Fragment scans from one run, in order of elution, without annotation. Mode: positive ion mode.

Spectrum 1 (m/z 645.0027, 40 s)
High (above 20% of base peak): 301.170,352.896,430.886,435.900,437.821,450.695,476.804,485.868,511.978,517.032,521.647,582.896,584.942,599.333,600.749.

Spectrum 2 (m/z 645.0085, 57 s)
High (above 20% of base peak): 264.942,308.035,342.235,404.345,477.769,486.442,510.404,512.419,528.895,542.786,542.929,553.794,570.516,577.776,579.331,585.154,598.156,641.003.

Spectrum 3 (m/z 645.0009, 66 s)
High (above 20% of base peak): 239.052,311.029,336.860,403.278,435.837,439.667,505.008,540.206,581.778,596.846.

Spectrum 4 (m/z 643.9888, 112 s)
High (above 20% of base peak): 269.985,331.012,337.201,338.204,383.071,393.990,440.770,454.543,461.266,526.871,527.074,552.448,559.490,559.808,564.387,600.951,601.824,616.016.

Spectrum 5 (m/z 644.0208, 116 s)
High (above 20% of base peak): 644.013. Mid (5-20%): 270.978,466.922,484.788,518.749,522.899,564.923,565.242,575.040,598.934,598.972,602.009,602.729,613.400,636.672,637.460. Low (below 5%): 368.796,624.666.

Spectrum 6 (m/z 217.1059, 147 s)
High (above 20% of base peak): 217.105. Mid (5-20%): 97.988,102.968,149.011,157.029,172.067,178.990. Low (below 5%): 197.009.

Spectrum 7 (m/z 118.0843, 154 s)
High (above 20% of base peak): 118.086. Mid (5-20%): 107.008,115.050. Low (below 5%): 76.927,90.046.

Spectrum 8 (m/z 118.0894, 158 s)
High (above 20% of base peak): 115.051.

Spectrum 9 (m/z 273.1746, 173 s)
High (above 20% of base peak): 91.085,121.084,128.065,141.959,147.035,195.101,217.955,227.052,251.035.

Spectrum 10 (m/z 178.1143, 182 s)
High (above 20% of base peak): 79.023,98.994,103.037,115.049,117.953,119.048,131.082,134.952,135.926,172.043,172.949.

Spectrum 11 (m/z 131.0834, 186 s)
High (above 20% of base peak): 131.084. Mid (5-20%): 86.094,91.053,115.052,116.987,129.012. Low (below 5%): 120.018,122.018.

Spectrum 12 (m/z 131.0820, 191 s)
High (above 20% of base peak): 86.094,131.084. Mid (5-20%): 99.001,108.917,113.052,122.016,129.067. Low (below 5%): 84.043,84.081,88.952,106.988,108.986,116.059.

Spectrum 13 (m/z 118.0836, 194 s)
High (above 20% of base peak): 118.086. Mid (5-20%): 115.027,116.061. Low (below 5%): 78.995.

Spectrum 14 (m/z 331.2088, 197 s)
High (above 20% of base peak): 331.208. Mid (5-20%): 80.019,158.970,246.094,296.982,297.104,307.032. Low (below 5%): 193.053,275.126,294.914,310.021.

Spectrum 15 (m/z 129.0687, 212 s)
High (above 20% of base peak): 129.069. Mid (5-20%): 95.006,127.056. Low (below 5%): 110.105.

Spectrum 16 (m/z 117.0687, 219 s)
High (above 20% of base peak): 115.055,117.069. Mid (5-20%): 91.045.

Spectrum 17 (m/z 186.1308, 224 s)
High (above 20% of base peak): 145.104,163.113,181.127. Mid (5-20%): 91.956,93.035,123.019,127.089,129.068,143.062,143.993,144.064,157.099,157.989,163.939,167.913,169.101,180.016,180.986.

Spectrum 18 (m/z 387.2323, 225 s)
High (above 20% of base peak): 133.100,169.022,271.159,387.232. Mid (5-20%): 149.128,180.180,186.073,215.029,235.238,255.882,268.089,314.771,330.088,353.009,368.263,385.131,385.270,385.321.

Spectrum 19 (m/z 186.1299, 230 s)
High (above 20% of base peak): 145.103,163.114,181.124,186.132. Mid (5-20%): 84.955,90.957,107.049,111.047,127.094,143.999,146.078,150.058,151.106,164.118,181.020,182.128. Low (below 5%): 125.983,136.950.

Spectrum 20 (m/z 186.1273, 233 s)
High (above 20% of base peak): 145.106,163.113,181.125,186.128. Mid (5-20%): 75.022,98.985,99.062,113.964,127.057,127.092,135.077,139.074,155.972,161.959,164.116,170.983,173.049,181.948.

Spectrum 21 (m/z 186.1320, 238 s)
High (above 20% of base peak): 163.113,181.123,186.130. Mid (5-20%): 77.004,95.015,107.049,116.945,117.979,127.091,143.989,145.103,147.962,163.007,163.070,164.114,174.089,175.107,182.129.

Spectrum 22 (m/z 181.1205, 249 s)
High (above 20% of base peak): 181.121. Mid (5-20%): 102.997,107.085,113.962,116.951,118.063,119.083,123.072,125.092,135.116,137.094,149.011,159.966,163.109.

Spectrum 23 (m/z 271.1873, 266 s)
High (above 20% of base peak): 271.189. Mid (5-20%): 78.093,90.978,91.046,154.942,198.053,230.248,243.058,253.241.

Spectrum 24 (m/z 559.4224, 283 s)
High (above 20% of base peak): 117.090,173.121,175.131,233.179,291.215,349.253,387.189,448.812,467.881,499.020,516.956,541.389,557.056,559.426. Mid (5-20%): 118.095,232.920,309.050,436.964.

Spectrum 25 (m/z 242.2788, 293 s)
High (above 20% of base peak): 242.282. Mid (5-20%): 91.054,121.097,147.084,149.127,195.118,195.936,198.161,200.980,215.088,219.964,223.167,232.238,236.990.

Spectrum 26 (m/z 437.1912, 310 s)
High (above 20% of base peak): 437.196. Mid (5-20%): 155.010,158.987,197.132,200.947,207.051,225.071,256.182,275.004,311.046,325.002,335.185,393.131,407.083,419.243,435.194,435.240. Low (below 5%): 98.985.

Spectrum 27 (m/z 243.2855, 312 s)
High (above 20% of base peak): 85.100,146.112,151.935,177.007,194.101,196.022,202.077,243.284.

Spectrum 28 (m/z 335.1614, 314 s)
High (above 20% of base peak): 335.165. Mid (5-20%): 142.007,143.045,147.118,153.068,190.891,211.056,217.096,246.740,261.166,283.092,289.139,295.043,302.944,312.895,319.162,331.218,333.182.

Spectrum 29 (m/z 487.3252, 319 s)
High (above 20% of base peak): 487.326. Mid (5-20%): 79.020,161.011,187.003,193.010,195.036,240.981,351.056,357.145,387.462,401.980,410.100,410.721,437.200,442.187,449.062,484.484,485.136.

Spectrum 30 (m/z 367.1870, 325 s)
High (above 20% of base peak): 367.188. Mid (5-20%): 85.029,99.080,115.072,115.114,123.077,203.036,210.933,221.118,251.078,300.884,309.041,320.956,323.068,324.150,326.077,347.021,365.124.

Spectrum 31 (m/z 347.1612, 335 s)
High (above 20% of base peak): 347.161. Mid (5-20%): 85.027,123.065,177.016,199.120,227.205,244.088,249.011,259.849,264.065,307.140,328.215,331.109,333.195,338.099,344.950. Low (below 5%): 216.923,318.148.

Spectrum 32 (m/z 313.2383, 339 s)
High (above 20% of base peak): 96.084,143.096,177.971,193.102,194.160,195.157,251.080,267.230,270.037,277.094,295.221.

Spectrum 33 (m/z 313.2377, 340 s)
High (above 20% of base peak): 249.215,250.963,263.144,267.226.

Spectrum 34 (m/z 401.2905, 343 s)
High (above 20% of base peak): 401.288. Mid (5-20%): 82.944,96.079,116.961,120.966,129.018,144.074,168.919,179.102,184.962,196.858,215.045,274.940,285.211,311.936,358.000,366.999,399.314.

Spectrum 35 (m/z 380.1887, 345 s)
High (above 20% of base peak): 133.086,187.984,204.950,230.954,251.118,255.140,255.209,323.933,332.901,366.755.

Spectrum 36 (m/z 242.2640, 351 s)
High (above 20% of base peak): 85.092,223.197,223.952.

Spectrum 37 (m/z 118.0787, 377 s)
High (above 20% of base peak): 76.927.

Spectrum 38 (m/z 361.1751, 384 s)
High (above 20% of base peak): 361.177. Mid (5-20%): 225.112,332.161,339.206,359.251. Low (below 5%): 97.011,133.080,175.093,231.098,295.880,299.109,299.263,329.138,335.853,340.151,341.248.

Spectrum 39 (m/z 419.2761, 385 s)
High (above 20% of base peak): 419.275. Mid (5-20%): 123.116,168.065,202.106,218.048,219.052,247.842,253.049,275.995,340.822,362.384,381.388.

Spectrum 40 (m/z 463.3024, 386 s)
High (above 20% of base peak): 463.306. Mid (5-20%): 117.091,186.082,205.190,308.860,367.061,401.124,434.221,460.763.

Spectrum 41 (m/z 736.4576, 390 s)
High (above 20% of base peak): 198.085,247.073,323.267,361.168,375.255,689.445,726.449,734.468,736.468. Mid (5-20%): 156.985,202.903,395.281,398.928,427.764,429.252,634.013,646.106,734.679.

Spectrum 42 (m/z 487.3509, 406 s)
High (above 20% of base peak): 97.989,228.238,243.305,307.110,317.815,359.213,427.728,429.791,467.395,484.481.

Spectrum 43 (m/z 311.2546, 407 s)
High (above 20% of base peak): 311.255. Mid (5-20%): 125.131,184.951,205.200,246.840,270.087,271.137,291.082,308.902,309.127.

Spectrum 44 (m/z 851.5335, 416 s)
High (above 20% of base peak): 851.536. Mid (5-20%): 87.043,180.130,185.131,209.061,283.121,373.154,485.265,566.975,573.354,647.450,805.540,806.527,808.005,847.603,848.358,848.542,848.601.

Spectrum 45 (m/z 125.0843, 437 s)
High (above 20% of base peak): 83.059,102.944.

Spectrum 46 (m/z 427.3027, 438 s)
High (above 20% of base peak): 427.302. Mid (5-20%): 131.052,273.090,289.937,312.288,326.794,354.763,377.111,387.743. Low (below 5%): 377.828,424.254.

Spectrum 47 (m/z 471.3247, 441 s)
High (above 20% of base peak): 471.331. Mid (5-20%): 87.041,117.088,163.904,186.035,195.110,259.173,284.254,284.815,344.190,422.300,428.924,469.285. Low (below 5%): 167.951,240.118,283.265.

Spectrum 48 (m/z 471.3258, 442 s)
High (above 20% of base peak): 471.331. Mid (5-20%): 95.081,108.086,141.002,166.963,183.058,203.124,229.001,262.813,311.283,349.253,468.372. Low (below 5%): 160.912,175.146,302.815.

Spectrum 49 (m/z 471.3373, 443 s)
High (above 20% of base peak): 119.074,317.935,333.015,397.250,468.552,469.298.

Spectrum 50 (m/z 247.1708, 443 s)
High (above 20% of base peak): 124.085. Mid (5-20%): 107.965,148.087,165.110,184.169,189.109,196.015,206.138,214.072. Low (below 5%): 123.113,125.085,218.102.

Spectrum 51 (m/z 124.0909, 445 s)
High (above 20% of base peak): 123.089,124.084. Mid (5-20%): 124.043. Low (below 5%): 123.959.

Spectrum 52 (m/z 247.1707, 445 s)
High (above 20% of base peak): 124.086. Mid (5-20%): 125.091,189.112,190.117,201.163,206.141.

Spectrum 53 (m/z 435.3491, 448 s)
High (above 20% of base peak): 98.983. Mid (5-20%): 116.992,155.009,156.984,191.033,197.127,230.975,412.171.

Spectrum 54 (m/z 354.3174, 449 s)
High (above 20% of base peak): 117.075,313.287,331.301,332.306,354.322. Mid (5-20%): 75.024,111.115,127.088,131.083,141.106,167.112,183.205,207.102,251.128,300.884,331.230,331.254,331.687.

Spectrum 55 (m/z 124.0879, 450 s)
High (above 20% of base peak): 124.085. Mid (5-20%): 123.090.

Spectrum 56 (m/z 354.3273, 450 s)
High (above 20% of base peak): 313.289,331.300,332.305. Mid (5-20%): 77.005,79.019,94.033,95.004,111.060,113.058,117.071,121.066,131.091,155.181,221.223,302.311,329.283,349.311. Low (below 5%): 99.058.

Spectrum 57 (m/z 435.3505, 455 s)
High (above 20% of base peak): 98.983. Mid (5-20%): 116.993,142.047,267.175,296.109,333.016,433.292. Low (below 5%): 98.956,179.004,197.006,232.182,266.840,393.869,395.230.

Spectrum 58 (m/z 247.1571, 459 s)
High (above 20% of base peak): 124.086. Mid (5-20%): 107.965,125.084,134.976,166.119,231.105. Low (below 5%): 83.060.

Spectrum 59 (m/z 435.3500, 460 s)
High (above 20% of base peak): 98.983. Mid (5-20%): 116.992,267.170,275.809,327.185. Low (below 5%): 267.085,340.142.

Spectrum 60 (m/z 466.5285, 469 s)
High (above 20% of base peak): 466.533. Mid (5-20%): 175.138,223.063,244.286,297.828,299.055,301.053,339.202,350.185,358.058. Low (below 5%): 353.657,371.168.

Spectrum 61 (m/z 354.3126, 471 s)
High (above 20% of base peak): 331.305,332.311,349.313. Mid (5-20%): 75.024,79.018,98.104,99.060,101.040,107.043,117.072,125.976,131.089,147.086,161.102,277.792,286.268,313.293,314.297.

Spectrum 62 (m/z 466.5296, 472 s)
High (above 20% of base peak): 466.535. Mid (5-20%): 126.999,242.281,276.820,278.131,298.069,330.282,331.222,410.200,410.290,422.297,464.308,464.515.

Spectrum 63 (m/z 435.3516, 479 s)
High (above 20% of base peak): 98.983. Mid (5-20%): 116.993. Low (below 5%): 100.986,135.009,169.036,172.986,179.006,196.998,213.001,259.091,267.165,283.081,377.219,417.370,433.268,433.296,433.430,435.353.

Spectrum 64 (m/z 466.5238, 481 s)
High (above 20% of base peak): 177.135,205.193,233.135,239.150,255.045,298.042,311.921,338.899,384.749,408.866,464.516.

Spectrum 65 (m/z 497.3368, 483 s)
High (above 20% of base peak): 494.514,494.567,495.568,497.337. Mid (5-20%): 93.069,98.982,134.019,155.018,163.904,203.128,235.161,261.173,284.816,302.816,377.122,457.340,495.312,495.822.

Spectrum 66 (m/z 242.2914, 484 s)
High (above 20% of base peak): 75.063,85.101,100.116.

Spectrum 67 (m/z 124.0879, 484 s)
High (above 20% of base peak): 124.086. Mid (5-20%): 123.115.

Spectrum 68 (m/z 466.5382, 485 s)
High (above 20% of base peak): 466.536. Mid (5-20%): 111.112,179.185,227.195,270.323,284.813,298.078,300.067,301.061,345.206,347.216,464.313. Low (below 5%): 128.967,130.122,179.061,464.220.

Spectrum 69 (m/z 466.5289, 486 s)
High (above 20% of base peak): 466.530. Mid (5-20%): 123.114,175.123,200.231,223.062,287.168,300.062,347.225,387.345,392.278,393.276. Low (below 5%): 298.076,407.240.

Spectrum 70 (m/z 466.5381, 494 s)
High (above 20% of base peak): 466.538. Mid (5-20%): 145.080,464.511. Low (below 5%): 169.045,233.115,239.146,252.126,262.952,300.876,347.214,349.273,384.735,421.268,438.064,463.510,464.352.

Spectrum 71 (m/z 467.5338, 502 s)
High (above 20% of base peak): 467.536. Mid (5-20%): 89.058,133.085,185.127,209.100,239.155,240.154,381.333,408.200,424.989,465.507,465.898.

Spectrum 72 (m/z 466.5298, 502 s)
High (above 20% of base peak): 466.534. Mid (5-20%): 127.063. Low (below 5%): 286.002,301.052,371.168,376.048,421.347,463.519.

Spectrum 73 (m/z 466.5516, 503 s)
High (above 20% of base peak): 101.059,133.090,140.079,151.092,239.138,270.283,297.170,297.833,328.162,368.659,405.251,431.815,464.089,464.394,464.518.

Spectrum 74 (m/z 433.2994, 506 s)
High (above 20% of base peak): 98.983. Mid (5-20%): 116.993,197.009,229.002,396.237,433.305. Low (below 5%): 85.101,164.983,199.011,210.980,214.004,228.978,267.090,268.083,268.189,351.188,430.699,431.273.

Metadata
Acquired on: maXis
Study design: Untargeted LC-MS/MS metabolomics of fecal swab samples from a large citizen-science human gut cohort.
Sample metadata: run type: blank
Dataset: AmericanGut3K dataset
Tags: Fecal
